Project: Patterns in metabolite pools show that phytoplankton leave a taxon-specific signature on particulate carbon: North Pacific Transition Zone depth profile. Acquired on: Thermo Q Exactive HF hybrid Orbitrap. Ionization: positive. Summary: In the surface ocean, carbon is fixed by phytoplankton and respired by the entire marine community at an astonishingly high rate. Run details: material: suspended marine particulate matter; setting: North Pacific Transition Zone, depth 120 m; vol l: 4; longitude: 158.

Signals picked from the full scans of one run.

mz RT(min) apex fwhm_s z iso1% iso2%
324.846 9.13 9.7e4 13 - - -
322.847 9.13 8.9e4 11 - - -
145.979 9.13 7.9e4 18 - - -
314.001 9.13 5.8e4 17 - - -
194.887 9.13 5.7e4 13 - - -
184.133 9.13 5.7e4 29 - - -
326.844 9.13 5.4e4 11 - - -
150.066 9.13 5.0e4 107 - - -
206.980 9.13 4.6e4 25 - - -
309.041 9.13 3.8e4 29 - - -
82.538 9.13 3.6e4 10 - - -
331.202 9.13 3.0e4 10 - - -
194.060 9.14 6.1e4 34 - - -
456.885 9.14 4.0e4 10 - - -
194.129 9.14 3.8e4 33 - - -
274.274 9.14 3.2e4 18 - - -
178.107 9.16 1.6e5 38 - - -
165.062 9.16 1.1e5 19 - - -
207.073 9.16 9.9e4 88 - - -
138.027 9.16 9.9e4 43 - - -
165.008 9.16 6.7e4 8 - - -
221.897 9.16 6.5e4 7 - - -
84.012 9.16 5.4e4 36 - - -
356.279 9.16 5.0e4 102 - - -
163.075 9.16 4.7e4 102 - - -
163.033 9.16 4.3e4 22 - - -
196.097 9.16 4.1e4 21 - - -
140.021 9.16 3.8e4 30 - - -
134.081 9.16 3.5e4 23 - - -
136.062 9.16 3.2e4 28 - - -
113.046 9.16 3.1e4 8 - - -
97.992 9.17 2.1e5 34 - - -
225.021 9.17 1.5e5 24 - - -
130.967 9.17 1.3e5 13 - - -
239.021 9.17 1.1e5 20 - - -
444.867 9.17 1.1e5 12 - - -
277.088 9.17 1.1e5 30 - - -
105.954 9.17 8.4e4 18 - - -
166.083 9.17 7.8e4 17 - - -
334.202 9.17 6.1e4 13 - - -
219.899 9.17 5.8e4 12 - - -
314.998 9.17 5.7e4 23 - - -
241.019 9.17 5.6e4 14 - - -
83.015 9.17 4.7e4 36 - - -
226.022 9.17 4.5e4 23 - - -
161.092 9.17 4.2e4 21 - - -
336.326 9.17 3.8e4 19 - - -
92.071 9.17 3.8e4 40 - - -
256.263 9.17 3.8e4 18 - - -
164.118 9.17 3.7e4 7 - - -
357.098 9.17 3.4e4 14 - - -
156.991 9.17 3.3e4 20 - - -
284.295 9.17 3.3e4 34 - - -
125.119 9.17 3.0e4 10 - - -
146.117 9.19 7.6e4 21 - - -
100.025 9.19 7.0e4 20 - - -
124.037 9.19 6.6e4 45 - - -
132.965 9.19 4.7e4 14 - - -
149.060 9.19 4.5e4 57 - - -
183.073 9.19 4.4e4 24 - - -
230.150 9.19 4.1e4 116 - - -
249.185 9.19 4.0e4 4 - - -
284.099 9.19 4.0e4 9 - - -
126.055 9.19 3.8e4 15 - - -
132.077 9.19 3.8e4 29 - - -
428.275 9.19 3.1e4 11 - - -
458.883 9.19 3.1e4 7 - - -
146.081 9.20 9.2e4 24 - - -
285.030 9.20 5.1e4 25 - - -
146.092 9.20 4.1e4 24 - - -
216.124 9.20 3.9e4 44 - - -
167.006 9.20 3.7e4 9 - - -
140.067 9.20 3.6e4 16 - - -
189.062 9.20 3.0e4 13 - - -
183.028 9.22 2.1e5 23 - - -
153.033 9.22 1.3e5 39 - - -
269.011 9.22 1.0e5 24 - - -
414.989 9.22 8.4e4 7 - - -
444.270 9.22 7.5e4 24 - - -
227.018 9.22 5.7e4 25 - - -
312.910 9.22 5.2e4 15 - - -
229.118 9.22 5.1e4 38 - - -
167.013 9.22 4.3e4 29 - - -
117.102 9.22 4.0e4 36 - - -
295.117 9.22 3.9e4 13 - - -
227.520 9.22 3.5e4 13 - - -
291.068 9.22 3.2e4 11 - - -
423.183 9.23 1.5e5 22 1 23 -
122.006 9.23 1.1e5 20 - - -
276.093 9.23 1.0e5 28 - - -
143.067 9.23 1.0e5 20 - - -
189.123 9.23 5.3e4 11 - - -
333.081 9.23 4.9e4 6 - - -
288.290 9.23 4.2e4 7 - - -
302.138 9.23 4.1e4 5 - - -
336.181 9.23 3.7e4 23 - - -
140.004 9.23 3.4e4 10 - - -
126.103 9.26 1.8e5 68 - - -
198.089 9.26 1.1e5 19 - - -
168.044 9.26 9.1e4 54 - - -
126.041 9.26 6.9e4 46 - - -
239.957 9.26 4.7e4 5 - - -
126.091 9.26 4.0e4 20 - - -
95.546 9.26 3.9e4 4 - - -
154.086 9.26 3.8e4 5 - - -
313.044 9.26 3.8e4 16 - - -
271.008 9.26 3.6e4 11 - - -
437.997 9.26 3.4e4 12 - - -
189.087 9.28 5.1e4 9 - - -
95.048 9.28 3.8e4 8 - - -
210.112 9.28 3.6e4 25 - - -
131.162 9.28 3.2e4 6 - - -
165.064 9.29 8.3e4 7 - - -
207.018 9.29 3.0e4 7 - - -
186.113 9.31 1.7e5 20 - - -
187.144 9.31 1.2e5 142 - - -
156.102 9.31 1.1e5 17 - - -
115.060 9.31 5.2e4 22 - - -
269.035 9.31 4.6e4 6 - - -
152.039 9.31 3.8e4 29 - - -
120.066 9.31 3.1e4 5 - - -
192.123 9.32 6.3e4 24 - - -
214.127 9.32 5.6e4 185 - - -
182.129 9.32 3.3e4 20 - - -
93.045 9.32 3.2e4 19 - - -
154.072 9.32 3.2e4 7 - - -
142.052 9.35 2.0e5 53 - - -
125.107 9.35 2.0e5 52 - - -
167.047 9.35 7.4e4 33 - - -
130.050 9.35 4.0e4 8 - - -
200.128 9.35 3.6e4 29 - - -
166.050 9.35 3.5e4 7 - - -
311.020 9.35 3.2e4 6 - - -
107.049 9.35 3.1e4 40 - - -
223.977 9.37 1.5e5 86 - - -
114.067 9.38 4.6e4 53 - - -
242.987 9.38 4.4e4 43 - - -
270.148 9.38 4.0e4 47 - - -
336.326 9.38 3.2e4 14 - - -
135.102 9.40 3.3e4 35 - - -
182.094 9.41 1.1e5 11 - - -
201.039 9.41 1.1e5 32 - - -
242.021 9.41 1.0e5 41 - - -
89.035 9.41 4.8e4 44 - - -
186.149 9.41 3.7e4 15 - - -
241.004 9.41 3.4e4 19 - - -
198.997 9.43 1.5e5 38 - - -
311.068 9.43 1.2e5 49 - - -
165.051 9.43 4.2e4 43 - - -
240.023 9.44 1.7e5 42 - - -
172.181 9.44 1.3e5 88 - - -
161.033 9.44 9.2e4 44 - - -
251.985 9.44 4.1e4 44 - - -
279.019 9.44 3.8e4 19 - - -
294.885 9.44 3.4e4 13 - - -
121.040 9.44 3.2e4 13 - - -
176.118 9.44 3.0e4 7 - - -
195.121 9.46 7.6e4 55 - - -
418.964 9.46 4.2e4 6 - - -
286.977 9.46 3.8e4 34 - - -
142.123 9.46 3.4e4 15 - - -
156.138 9.46 3.2e4 18 - - -
288.290 9.46 3.0e4 14 - - -
224.128 9.47 2.0e5 72 - - -
325.041 9.47 1.1e5 44 - - -
132.138 9.47 6.1e4 191 - - -
176.092 9.47 5.8e4 23 - - -
145.105 9.47 4.0e4 18 - - -
272.091 9.47 3.6e4 8 - - -
172.133 9.49 1.3e5 27 - - -
121.102 9.49 9.2e4 9 - - -
313.065 9.49 6.4e4 40 - - -
192.138 9.49 5.3e4 43 - - -
122.097 9.49 3.4e4 28 - - -
158.081 9.49 3.0e4 5 - - -
323.044 9.50 1.5e5 43 - - -
77.110 9.50 1.0e5 10 - - -
144.113 9.50 4.4e4 40 - - -
109.102 9.50 4.0e4 20 - - -
164.118 9.50 3.8e4 18 - - -
239.957 9.50 3.6e4 7 - - -
202.108 9.50 3.4e4 35 - - -
243.207 9.50 3.1e4 14 - - -
185.034 9.52 4.9e4 18 - - -
132.495 9.52 4.3e4 6 - - -
131.711 9.52 3.8e4 9 - - -
136.062 9.52 3.0e4 4 - - -
167.089 9.53 5.9e4 20 - - -
143.154 9.53 3.2e4 18 - - -
421.201 9.53 3.0e4 4 - - -
200.994 9.55 9.6e4 28 - - -
408.175 9.55 6.9e4 22 - - -
113.035 9.55 4.8e4 33 - - -
167.082 9.55 4.4e4 41 - - -
181.097 9.55 4.3e4 52 - - -
439.211 9.55 4.0e4 24 - - -
227.519 9.55 3.7e4 20 - - -
151.042 9.56 5.7e4 25 - - -
282.040 9.56 4.6e4 15 - - -
327.038 9.56 3.1e4 12 - - -
203.043 9.56 3.1e4 24 - - -
192.123 9.56 3.1e4 9 - - -
112.100 9.56 3.0e4 5 - - -
163.030 9.58 4.0e4 49 - - -
190.107 9.59 1.2e5 36 - - -
280.043 9.59 8.3e4 18 - - -
294.017 9.59 4.6e4 14 - - -
238.111 9.59 3.2e4 8 - - -
85.051 9.61 4.3e4 23 - - -
108.081 9.61 3.6e4 34 - - -
161.063 9.61 3.3e4 8 - - -
182.129 9.64 3.1e4 6 - - -
137.107 9.66 3.5e4 41 - - -
177.113 9.66 3.5e4 17 - - -
241.025 9.67 4.2e4 38 - - -
82.538 9.69 3.0e4 6 - - -
257.990 9.70 1.2e5 58 - - -
148.043 9.70 7.1e4 16 - - -
115.060 9.70 4.5e4 5 - - -
198.965 9.72 6.8e4 52 - - -
287.068 9.72 4.8e4 36 - - -
122.060 9.72 3.0e4 9 - - -
82.014 9.73 1.4e5 32 - - -
145.001 9.73 3.2e4 14 - - -
174.004 9.75 4.0e4 6 - - -
127.050 9.76 1.6e5 13 - - -
259.987 9.76 1.1e5 52 - - -
245.186 9.76 5.9e4 12 - - -
200.962 9.76 5.6e4 60 - - -
96.081 9.76 3.5e4 19 - - -
89.035 9.76 3.3e4 13 - - -
213.016 9.76 3.2e4 21 - - -
249.185 9.78 4.6e4 92 - - -
131.711 9.78 3.8e4 8 - - -
132.495 9.78 3.7e4 8 - - -
383.852 9.78 3.4e4 7 - - -
759.091 9.78 3.1e4 13 - - -
133.099 9.79 1.5e5 12 - - -
73.532 9.79 1.3e5 75 - - -
114.055 9.79 4.3e4 23 - - -
95.048 9.81 5.4e4 15 - - -
136.076 9.82 6.6e4 34 - - -
260.953 9.82 3.8e4 12 - - -
182.081 9.84 1.5e5 16 - - -
722.017 9.84 3.2e4 13 - - -
176.128 9.87 1.2e5 16 - - -
182.059 9.87 4.9e4 12 - - -
142.054 9.87 4.4e4 34 - - -
213.094 9.88 1.5e5 12 - - -
135.102 9.88 3.5e4 9 - - -
108.081 9.88 3.2e4 10 - - -
238.111 9.90 5.2e4 8 - - -
279.950 9.90 4.6e4 16 - - -
98.060 9.90 3.3e4 16 - - -
91.095 9.91 3.5e4 72 - - -
165.961 9.91 3.2e4 9 - - -
120.091 9.91 3.0e4 9 - - -
196.144 9.94 3.3e4 16 - - -
757.093 9.96 4.0e4 37 - - -
195.088 9.96 3.3e4 13 - - -
164.118 9.96 3.3e4 8 - - -
401.248 9.96 3.3e4 13 - - -
261.984 9.99 4.1e4 45 - - -
74.033 9.99 3.1e4 8 - - -
227.148 10.00 4.5e4 12 - - -
86.072 10.00 3.5e4 52 - - -
115.060 10.02 6.8e4 41 - - -
147.047 10.04 3.5e4 22 - - -
755.096 10.05 3.8e4 11 - - -
63.027 10.07 9.2e4 13 - - -
160.133 10.08 1.8e5 10 - - -
179.074 10.08 1.6e5 10 - - -
114.055 10.10 4.1e4 11 - - -
170.129 10.10 3.6e4 30 - - -
720.020 10.11 6.2e4 54 - - -
152.118 10.11 3.6e4 63 - - -
130.063 10.13 1.1e5 10 - - -
447.691 10.13 4.9e4 68 - - -
100.040 10.14 2.1e5 23 - - -
161.092 10.14 4.8e4 13 - - -
126.077 10.14 4.5e4 7 - - -
163.110 10.14 3.9e4 10 - - -
716.025 10.16 5.8e4 50 - - -
145.076 10.16 3.5e4 11 - - -
126.038 10.16 3.0e4 9 - - -
174.112 10.17 1.3e5 47 - - -
144.102 10.17 1.2e5 9 - - -
95.047 10.17 4.6e4 20 - - -
82.538 10.19 4.3e4 23 - - -
157.170 10.20 1.8e5 27 - - -
147.100 10.20 1.3e5 27 - - -
879.064 10.20 4.6e4 12 - - -
91.030 10.20 3.7e4 17 - - -
124.076 10.20 3.3e4 14 - - -
474.553 10.22 3.5e4 10 - - -
144.113 10.22 3.2e4 7 - - -
200.994 10.22 3.1e4 7 - - -
122.060 10.23 3.5e4 17 - - -
722.016 10.26 3.9e4 48 - - -
755.096 10.26 3.6e4 10 - - -
440.012 10.28 4.4e4 9 - - -
212.894 10.28 4.1e4 20 - - -
447.692 10.28 3.8e4 9 - - -
82.066 10.28 3.4e4 20 - - -
302.907 10.29 3.0e4 7 - - -
246.097 10.31 8.6e4 11 - - -
89.110 10.31 3.6e4 13 - - -
199.181 10.31 3.2e4 10 - - -
242.223 10.32 1.5e5 19 - - -
229.122 10.32 5.0e4 15 - - -
277.088 10.32 4.9e4 8 - - -
96.056 10.32 3.0e4 6 - - -
276.093 10.34 6.4e4 11 - - -
227.518 10.34 4.8e4 40 - - -
86.097 10.34 3.9e4 21 - - -
270.148 10.34 3.2e4 7 - - -
527.554 10.36 5.6e4 8 - - -
150.112 10.36 4.1e4 32 - - -
581.558 10.37 5.0e4 6 - - -
234.077 10.37 4.6e4 15 - - -
195.076 10.39 1.7e5 7 - - -
718.022 10.39 7.5e4 35 - - -
211.300 10.39 5.1e4 23 - - -
151.042 10.39 4.3e4 7 - - -
126.077 10.39 3.8e4 11 - - -
153.077 10.39 3.5e4 16 - - -
217.107 10.39 3.0e4 8 - - -
188.128 10.40 3.8e4 16 - - -
757.093 10.40 3.6e4 28 - - -
164.118 10.40 3.6e4 23 - - -
159.076 10.43 1.8e5 8 - - -
149.063 10.43 8.2e4 6 - - -
111.039 10.43 4.9e4 16 - - -
266.223 10.43 4.6e4 42 - - -
165.058 10.43 3.9e4 6 - - -
105.091 10.45 7.5e4 69 - - -
199.008 10.45 4.6e4 6 - - -
577.564 10.45 4.1e4 14 - - -
446.553 10.45 4.0e4 10 - - -
168.113 10.45 3.7e4 18 - - -
139.098 10.45 3.6e4 8 - - -
206.114 10.46 4.9e4 6 - - -
122.097 10.46 3.6e4 27 - - -
870.579 10.48 4.2e4 15 - - -
116.071 10.48 3.6e4 18 - - -
143.154 10.49 1.1e5 15 - - -
158.118 10.49 8.0e4 12 - - -
524.559 10.49 4.0e4 10 - - -
215.103 10.49 3.1e4 7 - - -
223.192 10.51 5.3e4 16 - - -
167.154 10.51 4.3e4 8 - - -
227.521 10.51 4.2e4 10 - - -
277.088 10.51 3.1e4 8 - - -
180.113 10.52 3.0e4 10 - - -
228.207 10.54 4.2e4 6 - - -
289.139 10.55 5.7e4 9 - - -
171.010 10.55 4.5e4 7 - - -
877.568 10.57 4.9e4 21 - - -
475.551 10.57 4.6e4 11 - - -
90.055 10.58 1.1e5 10 - - -
130.123 10.58 1.1e5 16 - - -
659.063 10.58 4.9e4 13 - - -
165.064 10.58 4.0e4 19 - - -
91.030 10.58 3.9e4 12 - - -
396.046 10.58 3.0e4 6 - - -
259.129 10.60 9.2e4 9 - - -
548.066 10.60 8.5e4 34 - - -
329.134 10.60 3.9e4 6 - - -
868.082 10.60 3.8e4 17 - - -
666.054 10.60 3.7e4 15 - - -
201.123 10.60 3.6e4 5 - - -
323.970 10.60 3.2e4 16 - - -
213.094 10.62 8.3e4 7 - - -
741.565 10.62 6.7e4 30 - - -
90.061 10.63 5.3e4 78 - - -
115.059 10.66 9.6e4 10 - - -
527.555 10.66 5.8e4 11 - - -
168.113 10.66 3.8e4 11 - - -
196.067 10.66 3.2e4 17 - - -
60.082 10.68 4.0e4 10 - - -
187.978 10.68 3.8e4 25 - - -
188.128 10.68 3.2e4 5 - - -
601.069 10.69 6.1e4 32 - - -
438.015 10.69 5.6e4 11 - - -
96.056 10.71 3.2e4 7 - - -
357.511 10.72 5.5e4 28 - - -
608.558 10.75 6.8e4 26 1 63 -
150.103 10.75 5.6e4 27 - - -
446.553 10.75 4.5e4 30 - - -
338.549 10.75 3.4e4 6 - - -
494.014 10.75 3.3e4 8 - - -
443.058 10.77 1.6e5 22 - - -
525.558 10.77 1.3e5 12 - - -
555.555 10.77 1.2e5 42 - - -
232.044 10.77 1.1e5 42 - - -
390.054 10.77 1.0e5 27 - - -
129.139 10.77 9.7e4 9 - - -
140.118 10.77 5.4e4 16 - - -
234.041 10.77 5.1e4 67 - - -
576.564 10.77 4.2e4 11 - - -
